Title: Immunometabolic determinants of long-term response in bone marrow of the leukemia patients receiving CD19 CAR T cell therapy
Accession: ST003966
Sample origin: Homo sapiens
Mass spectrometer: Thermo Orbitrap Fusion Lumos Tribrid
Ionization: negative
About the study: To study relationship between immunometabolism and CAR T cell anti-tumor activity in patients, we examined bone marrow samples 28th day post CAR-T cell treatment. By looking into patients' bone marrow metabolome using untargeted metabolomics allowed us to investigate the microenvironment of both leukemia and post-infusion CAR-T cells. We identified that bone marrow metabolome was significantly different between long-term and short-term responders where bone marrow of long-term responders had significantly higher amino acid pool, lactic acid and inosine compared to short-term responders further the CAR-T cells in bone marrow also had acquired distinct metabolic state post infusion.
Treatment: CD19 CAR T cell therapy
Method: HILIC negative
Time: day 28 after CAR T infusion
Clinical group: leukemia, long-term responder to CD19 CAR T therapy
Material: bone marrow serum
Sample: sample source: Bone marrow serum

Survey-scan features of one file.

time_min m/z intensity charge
1.42 349.2385 8.6e5 1
1.42 353.2699 8.3e5 1
1.42 209.0819 7.9e5 -
1.42 485.3850 6.5e5 1
1.42 253.1446 6.4e5 -
1.42 267.1965 6.4e5 -
1.42 361.2385 5.5e5 -
1.42 243.1965 5.5e5 -
1.42 507.3693 4.2e5 1
1.42 533.3852 3.9e5 -
1.42 379.2856 3.5e5 -
1.42 202.0874 3.5e5 -
1.42 407.2807 3.5e5 -
1.42 172.1061 2.6e5 -
1.42 237.1089 2.5e5 -
1.42 355.1763 2.5e5 -
1.42 505.3540 2.5e5 -
1.42 122.9757 2.1e5 -
1.42 173.0720 1.8e5 -
1.42 465.3220 1.7e5 -
1.42 355.1587 1.7e5 -
1.42 270.2156 1.6e5 -
1.42 551.3958 1.5e5 -
1.42 250.1449 1.3e5 -
1.42 553.4113 1.2e5 -
1.42 158.9441 1.1e5 -
1.42 284.0833 1.1e5 -
1.43 241.1809 1.1e6 -
1.43 215.1652 9.9e5 -
1.43 156.0125 9.8e5 -
1.43 441.3589 7.5e5 1
1.43 163.0765 7.5e5 1
1.43 323.2230 7.2e5 1
1.43 183.1027 6.6e5 -
1.43 377.2699 5.7e5 1
1.43 182.0459 5.6e5 -
1.43 359.2227 5.3e5 -
1.43 115.0036 4.4e5 -
1.43 513.2893 2.6e5 -
1.43 201.1496 2.5e5 -
1.43 199.1340 2.4e5 -
1.43 237.1497 2.0e5 -
1.43 231.0515 1.9e5 -
1.43 149.0607 1.7e5 -
1.43 375.2542 1.6e5 -
1.43 455.3382 1.5e5 -
1.43 209.1183 1.4e5 -
1.43 421.2963 1.4e5 -
1.43 225.1132 1.4e5 -
1.43 480.3416 1.4e5 -
1.43 265.1809 1.4e5 -
1.43 227.1653 1.3e5 -
1.43 71.0138 1.1e5 -
1.44 493.3539 1.1e6 -
1.44 307.1916 7.0e5 -
1.44 177.0405 6.1e5 -
1.44 329.2335 5.6e5 -
1.44 425.2009 5.6e5 1
1.44 281.1758 5.1e5 -
1.44 385.2385 4.6e5 -
1.44 305.1760 3.4e5 -
1.44 327.1808 3.3e5 -
1.44 327.2179 3.1e5 -
1.44 331.0356 2.9e5 -
1.44 188.0717 2.5e5 -
1.44 287.2229 2.3e5 -
1.44 239.1289 2.0e5 -
1.44 258.1791 1.8e5 -
1.44 265.2172 1.6e5 -
1.44 227.0925 1.2e5 -
1.44 283.1088 1.2e6 1
1.44 389.2699 7.6e5 -
1.44 269.1310 5.2e5 -
1.44 160.0404 3.8e5 -
1.44 243.1602 2.5e5 -
1.44 387.1656 2.4e5 -
1.44 85.0295 1.9e5 -
1.44 459.2243 1.8e5 -
1.44 445.2961 1.8e5 -
1.44 405.2651 1.2e5 -
1.45 129.0194 1.1e6 -
1.45 205.0353 9.4e5 -
1.45 299.2228 7.8e5 1
1.45 268.0315 4.2e5 -
1.45 449.1314 3.4e5 -
1.45 457.3540 3.2e5 -
1.45 374.2185 2.9e5 -
1.45 111.0087 2.4e5 -
1.46 427.2163 9.6e5 1
1.46 451.2165 1.8e5 -
1.46 396.2015 1.2e5 -
1.46 201.9060 8.5e4 -
1.47 161.9136 7.8e5 -
1.47 265.0749 2.8e5 -
1.47 364.2577 7.3e4 -
1.48 387.2541 1.8e5 -
1.48 586.3568 7.5e4 -
1.49 185.0931 9.4e5 -
1.49 267.1602 6.5e5 1
1.49 290.9688 5.4e5 1
1.49 581.3217 2.5e5 1
1.49 583.3371 2.4e5 -
1.49 167.0826 1.6e5 -
1.49 211.0976 1.5e5 -
1.49 143.9914 1.3e5 -
1.49 223.1704 1.1e5 -
1.49 343.1892 1.1e5 -
1.49 244.9759 9.4e4 -
1.49 234.9919 8.0e4 -
1.50 211.1339 6.1e5 1
1.50 395.1535 1.0e5 -
1.50 372.2029 1.0e5 -
1.50 379.2496 7.3e4 -
1.51 557.3213 8.6e5 1
1.51 585.3529 3.0e5 -
1.51 179.0574 2.5e5 -
1.51 267.2329 1.7e5 -
1.51 563.4320 9.5e4 -
1.51 459.3119 7.5e4 -
1.52 114.0196 1.5e5 -
1.52 357.2648 1.4e5 -
1.53 199.0976 3.1e5 -
1.53 299.1418 1.7e5 -
1.53 266.5506 1.5e5 -
1.53 295.1219 1.3e5 -
1.53 297.1343 6.9e4 -
1.54 265.1449 5.0e5 1
1.55 453.3226 6.3e5 1
1.55 383.2229 2.9e5 1
1.55 350.1399 2.5e5 1
1.55 341.1736 2.0e5 -
1.55 521.3850 9.8e4 -
1.55 273.1457 8.6e4 -
1.55 443.1746 8.1e4 -
1.56 331.1913 1.0e6 1
1.56 245.0671 7.9e5 2
1.56 214.0333 3.3e5 -
1.56 511.2738 3.3e5 1
1.56 217.0618 3.2e5 -
1.56 214.1449 9.3e4 -
1.56 265.1809 9.3e4 -
1.56 158.9447 8.9e4 -
1.56 280.5663 7.9e4 -
1.56 508.3728 7.4e4 -
1.56 207.1026 7.1e4 -
1.56 169.0870 1.5e5 -
1.56 129.0307 1.4e5 -
1.56 367.0129 1.3e5 -
1.56 136.0404 1.3e5 -
1.56 180.1030 1.3e5 -
1.56 355.2492 1.3e5 -
1.56 233.0126 1.1e5 -
1.56 293.1395 1.1e5 -
1.56 161.0608 1.0e5 -
1.56 323.1865 9.8e4 -
1.56 174.1217 8.7e4 -
1.57 543.3000 1.5e5 -
1.57 224.0721 1.5e5 -
1.57 379.1930 9.9e4 -
1.57 329.1738 9.0e4 -
1.57 149.0438 8.0e4 -
1.57 282.9791 7.5e4 -
1.57 144.0501 7.3e4 -
1.58 271.1914 8.4e5 1
1.58 295.1915 7.5e5 1
1.58 229.0578 3.9e5 -
1.58 507.3325 3.4e5 -
1.58 345.2801 2.4e5 -
1.58 352.0574 2.2e5 -
1.58 445.2965 1.6e5 -
1.58 265.0634 1.4e5 -
1.58 477.1627 1.1e5 -
1.58 220.0809 1.1e5 -
1.58 317.1749 1.0e5 -
1.58 529.3153 1.0e5 -
1.58 225.1132 9.2e4 -
1.58 169.0176 8.0e4 -
1.58 229.1082 7.3e4 -
1.59 375.2026 1.0e6 1
1.59 297.2072 8.2e5 1
1.59 449.3275 6.3e5 1
1.59 389.2700 4.8e5 -
1.59 228.1605 3.8e5 -
1.59 508.3407 2.1e5 -
1.59 171.0775 1.8e5 -
1.59 486.2460 1.3e5 -
1.59 509.3462 1.2e5 -
1.59 267.0908 1.2e5 -
1.59 357.1921 8.9e4 -
1.59 217.0812 8.1e4 -
1.59 357.1013 7.7e4 -
1.59 160.1060 7.7e4 -
1.59 241.1080 6.8e4 -
1.60 135.0451 1.0e6 1
1.60 187.1340 9.7e5 -
1.60 107.0502 3.8e5 -
1.60 207.0662 2.0e5 -
1.60 445.1146 7.2e4 -
1.60 130.0618 7.0e4 -
1.61 173.1183 7.2e5 -
